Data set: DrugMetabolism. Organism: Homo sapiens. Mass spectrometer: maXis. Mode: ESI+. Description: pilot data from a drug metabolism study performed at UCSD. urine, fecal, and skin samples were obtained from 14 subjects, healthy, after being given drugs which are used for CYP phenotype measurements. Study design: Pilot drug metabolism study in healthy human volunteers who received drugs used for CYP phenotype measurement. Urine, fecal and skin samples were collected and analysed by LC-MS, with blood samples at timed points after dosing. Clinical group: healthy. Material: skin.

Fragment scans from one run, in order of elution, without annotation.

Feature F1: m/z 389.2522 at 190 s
top, over 60%: [389.2505]
mid, 5 to 25%: [235.0865	387.2184	338.1054]
low, up to 5%: [372.2010	197.1178	337.0998	243.1711	284.1470	372.2216	145.0880	209.1541	197.0488	309.8825	97.0973	213.1135	233.0774	333.1625	351.1258	217.0657	183.0718	249.1481	157.0793	228.0820	351.2472	259.1263	318.0926	371.1948	151.0721	200.0890	273.1073	282.1469	301.1617	311.1939	334.1595	176.0705]

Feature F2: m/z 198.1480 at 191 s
top, over 60%: [198.1470]
mid, 5 to 25%: [86.0531	152.0615	147.0684	133.0922	176.9722	187.0951	93.0688	109.0969	163.0818	139.1209	147.0428	177.0808	190.8041	176.0618	95.0417	127.0612	190.0983	116.9824	181.0884	153.1239	161.0557	186.0858]
low, up to 5%: [184.0738	134.1012	180.0945	123.0749	161.0978	181.1283	151.1113]

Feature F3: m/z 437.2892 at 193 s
top, over 60%: [437.2853	435.2331]
high, 25 to 60%: [435.2723]
mid, 5 to 25%: [283.0279	399.1485	419.2765	419.2380	417.2673]
low, up to 5%: [265.0138	287.1708	378.2300	343.1504	195.0954	263.1255	211.1318	265.1020	181.1232	225.1091	266.1474	417.0092	417.1607	173.1188	369.1392	232.1276	335.1833	399.2919	145.0487	166.0893	269.1139	165.1302	247.0867	420.2744	422.2570	239.0020	261.1786	251.1290]

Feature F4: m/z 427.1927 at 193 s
top, over 60%: [427.1946]
high, 25 to 60%: [425.2184	425.2514]
mid, 5 to 25%: [351.2213	383.1422	365.1433	209.1194	123.0389	99.0375	407.2006	153.0947	342.1871	159.9778	155.1084	383.1786	212.0945	236.0575	383.0627	411.2377	139.0773	378.7242	218.0826	139.0389	163.1125	381.2219	393.2205	113.0598]
low, up to 5%: [151.0744	202.1676	354.2343	125.0878	221.1623	389.1377	409.2599	241.0145	263.0710]

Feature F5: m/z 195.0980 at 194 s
top, over 60%: [195.0980]
mid, 5 to 25%: [135.0411	185.0805	165.0484	123.9635	160.9569	152.0575]
low, up to 5%: [105.0297	157.0588	123.0771	137.1364	130.0182	171.0341	178.9892	93.0641	109.0990	172.9716]

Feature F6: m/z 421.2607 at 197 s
top, over 60%: [421.2580	419.2395]
mid, 5 to 25%: [419.1977	281.0287	405.2136	129.0533	229.1548]
low, up to 5%: [365.1462	283.0249	264.1151	327.1432	383.1642	125.0876	261.1082	387.2532	284.0646	125.0534	167.0683	267.1599	290.0797	367.2173	220.0990	225.0524	266.1178	401.6965	95.0817	179.1066	243.0146	247.1538	308.6635	325.1568	307.2119	183.1350	209.0799	252.0706	325.2067]

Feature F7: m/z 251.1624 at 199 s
top, over 60%: [251.1606]
mid, 5 to 25%: [233.1536]
low, up to 5%: [81.0342	247.0786	190.8738	240.1002	147.1078	206.1015	233.1042	136.1108	147.0467	105.0277	178.0842	191.0735	223.0592	235.1681	242.0983	138.0634	158.9963	191.1001	219.0930	237.0845	202.0917	220.1281	245.0518	83.0447	133.0815	135.0754	137.0916	234.1526	97.0957	215.1419	222.0271	107.0810	227.0529	249.1498]

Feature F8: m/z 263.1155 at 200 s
top, over 60%: [261.1085]
high, 25 to 60%: [263.1173]
low, up to 5%: [139.0313	123.0392	241.1196	231.0721	155.0950]

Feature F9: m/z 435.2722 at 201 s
top, over 60%: [435.2726]
high, 25 to 60%: [433.2213]
mid, 5 to 25%: [401.2167	417.2571]
low, up to 5%: [377.1978	245.1369	415.2307	235.0617	319.1476	127.0712	322.1767	125.0933	228.1152	104.0542	371.1130	335.1883	419.2886	295.1501	379.1736	231.1227	237.1146	123.1155	261.1082	165.1408	281.0471	316.1212	251.0028	215.0325	234.0947	317.1324	355.2007	369.1013	184.0847	231.1023	235.1317	253.1434]

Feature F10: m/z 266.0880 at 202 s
top, over 60%: [105.0294]
high, 25 to 60%: [163.0736	253.0154]
mid, 5 to 25%: [235.0045	200.9809	182.9754	212.9826	106.0338	148.9930	164.0754	254.0233	185.0996	163.0520	266.0917	251.0242]
low, up to 5%: [127.1061	210.9886	152.1081	153.0929	195.0022	241.0131	107.0625	249.1901	206.1045	217.1029	87.0666	146.9699	207.1200	214.0803	159.1146	255.0277	264.1270	196.9462	152.9601	183.9760	81.0291]

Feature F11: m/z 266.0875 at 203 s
top, over 60%: [105.0297]
high, 25 to 60%: [163.0731	253.0152]
mid, 5 to 25%: [200.9831	182.9730	235.0039	212.9835	164.0788	266.0876	106.0324]
low, up to 5%: [255.0183	207.0299	205.0118	155.1035	209.0238	196.9467	167.0959	191.1076	137.0883	249.1731	251.0210]

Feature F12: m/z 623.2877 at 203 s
top, over 60%: [385.1670]
high, 25 to 60%: [267.0679	285.0784	540.0063	367.1570]
mid, 5 to 25%: [349.1453	386.1709	245.0455	558.0157	623.2947	477.9904	268.0672	387.1711	475.9930	311.0567	393.9712	368.1591	455.9906	286.0789	403.1832	415.9720	331.9553	263.0558	383.1680	413.9789	504.1826]
low, up to 5%: [265.0733	287.9472	227.0357]

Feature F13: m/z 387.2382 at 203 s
top, over 60%: [266.0876]
high, 25 to 60%: [387.2421	311.0578	105.0300]
mid, 5 to 25%: [163.0732	312.0608	267.0886	125.0914	293.0443	268.0846	253.0128	351.2184	254.0213	333.2080	367.1572	369.2202]
low, up to 5%: [235.0060	194.9717	245.0499	263.0569	370.2311	106.0342	350.2369	183.1338	199.1303	167.1099	258.1042	285.0685]

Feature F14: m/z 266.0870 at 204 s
top, over 60%: [105.0298]
high, 25 to 60%: [163.0732	253.0157]
mid, 5 to 25%: [155.1038	164.0800	127.1078	182.9733	235.0039	146.9689	200.9830	254.0226	213.9863	209.0210]
low, up to 5%: [149.0578	197.0088	205.0135	196.9530	106.0312	147.1170	241.0182	204.9710	249.1543	161.1084	266.0898	201.9875	227.0361	230.9884	81.0294]

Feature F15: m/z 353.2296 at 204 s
top, over 60%: [353.2294]
mid, 5 to 25%: [351.2131	351.1748]
low, up to 5%: [311.0592	209.1132	215.1795	141.0909	258.1000	333.2114	167.1011	247.0977	351.1271	163.0724	311.1199	207.1387	277.2243	99.0418	211.0764	219.0932	293.1849	211.0944	336.2028	351.2639	275.1739	312.0573	335.2177	201.1261	209.1521	212.0662	344.6850	171.1108	283.0508	81.0659	85.0635	177.1180	189.1202]

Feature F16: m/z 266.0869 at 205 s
top, over 60%: [253.0145]
high, 25 to 60%: [105.0287	163.0731]
mid, 5 to 25%: [182.9737	212.9825	234.9998	254.0179	196.9485	266.0851	200.9831	244.0605	230.9918	149.0588	209.0220	194.9710	264.1210	217.0504	251.0156]
low, up to 5%: [235.0910	183.9773	211.9754	139.1087	164.0818	207.0292	165.9706	117.0903	247.0625	197.9551	210.0327	81.0290	205.0162	127.0728]

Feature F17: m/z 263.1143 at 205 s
top, over 60%: [261.1095]
high, 25 to 60%: [263.1155]

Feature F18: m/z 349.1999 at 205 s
top, over 60%: [349.1995]
high, 25 to 60%: [347.1439]
mid, 5 to 25%: [258.0997	233.1189	291.1620]
low, up to 5%: [175.0755	253.0175	284.0651	311.0620	209.1176	235.0229	230.1154	173.1101	333.1957	229.0620	293.2126	97.0636	190.0949	242.1281	273.1887	347.2432	179.1424	232.1249	266.0688	137.1307	151.1071	260.0973	261.1507	105.0221	163.1100	255.0997	266.0924	277.1174	305.1859	139.1117	165.0851]

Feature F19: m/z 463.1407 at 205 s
top, over 60%: [311.0560	253.0131]
high, 25 to 60%: [261.1070]
mid, 5 to 25%: [461.2554	227.1281	461.2226	312.0594	293.0455	163.0736	235.0049	288.1519	461.2891	258.1039	254.0188	463.1450	271.0148	153.0867	254.0977	260.1249	346.1619	348.1556	155.1073	258.1566	225.1042	169.1180	217.1272	285.1742	309.0483	317.1327	333.1515	460.2727	105.0250	225.0763	99.0745	194.1643	217.0814]

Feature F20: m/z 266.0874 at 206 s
top, over 60%: [253.0151]
high, 25 to 60%: [105.0300	163.0731]
mid, 5 to 25%: [200.9821	212.9823	254.0159	235.0043	182.9733	207.0294	117.0863	266.0913	194.9697	106.0337	250.9983	164.0784	239.1256	255.0205	251.0153]
low, up to 5%: [252.0185	209.0250	196.9518	191.0117	233.0165	213.9859]

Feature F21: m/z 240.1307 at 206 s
top, over 60%: [163.0733]
mid, 5 to 25%: [105.0296	117.0874	164.0765]

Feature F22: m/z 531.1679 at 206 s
top, over 60%: [311.0586]
high, 25 to 60%: [253.0154]
mid, 5 to 25%: [163.0747	531.1657	312.0609	261.1113	293.0459	414.0730	316.0002	235.0053	309.0630	182.9720	258.0977	291.1526	310.0521	334.0117]
low, up to 5%: [293.1681	255.0180	415.0771	271.0286	486.1353	209.0211	313.0643	164.0765	105.0294]

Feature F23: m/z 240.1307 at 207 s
top, over 60%: [163.0734]
high, 25 to 60%: [105.0292]
mid, 5 to 25%: [117.0873	164.0764]

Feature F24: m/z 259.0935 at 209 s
top, over 60%: [259.0934]
low, up to 5%: [206.0856	111.1229	179.0018	165.1283	210.0756	108.0470	168.0739	184.0719	200.0608	107.0799	202.0999	223.1757]

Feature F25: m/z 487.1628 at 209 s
top, over 60%: [469.1501	487.1603	227.1293]
high, 25 to 60%: [261.0412	245.1364	470.1560]
mid, 5 to 25%: [275.0875	471.2580	413.1234	317.0698	243.0293	261.1101	181.1223	485.1710	453.2473	300.0573	301.1649	233.0752	414.1208	316.0667	485.2939	296.1240	209.1164	376.1913	471.1672	251.0316	299.0541	435.2683	370.1890	357.0929	125.0917	452.2109	175.1489	246.1424	234.0816	269.1383]

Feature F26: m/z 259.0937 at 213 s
top, over 60%: [259.0935]
low, up to 5%: [137.0558]

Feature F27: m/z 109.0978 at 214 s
top, over 60%: [109.0974]
high, 25 to 60%: [96.0051]
mid, 5 to 25%: [87.0017]
low, up to 5%: [77.9927	86.0012	82.0677	99.9402	107.0136]

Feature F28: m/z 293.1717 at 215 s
top, over 60%: [293.1717]
high, 25 to 60%: [123.0378	183.0979	235.1277]
mid, 5 to 25%: [275.1993	151.1076	177.0870	93.0667	214.1187	277.2145	118.0018	137.0923	95.0830	163.1102]
low, up to 5%: [236.1287	291.1953	184.0996	111.0427	187.1105	253.8516	230.1054	234.1021	273.1826	113.0846	178.0881	149.1298	175.0985	197.1306	124.0804	127.9554	131.0833	193.0784	257.1124	161.0027	121.1020	182.0768]

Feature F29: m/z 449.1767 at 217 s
top, over 60%: [449.1774]
mid, 5 to 25%: [429.2483	447.2367	241.1415	227.1271	333.0930]
low, up to 5%: [133.0625	411.2363	242.1506	245.1358	191.1010	447.1899	307.1488	125.0930	259.1512	149.0578	228.1221	388.2051	412.2449	430.2453	193.1220	351.2194	109.0608	139.1059	233.1103	430.2074	279.1254	203.1270	285.1879	293.1371	352.0631	249.1486	291.1458	200.9841	203.1086	331.1882]

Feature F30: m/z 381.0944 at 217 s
top, over 60%: [381.0931]
high, 25 to 60%: [233.0777	379.2457]
mid, 5 to 25%: [379.2059	361.2415	209.1148	379.1693	149.0592	221.1500	297.0418	251.1302	345.2431	365.1518	363.2593	205.0114	241.1610	299.1367	303.1258	259.1048	345.2013	275.0370	335.1809	91.0516	305.1138	213.0223	295.2231	363.2210	171.0821	190.1194	170.0956	191.1534	293.0753	337.0504	361.2048	85.0573	164.1162]
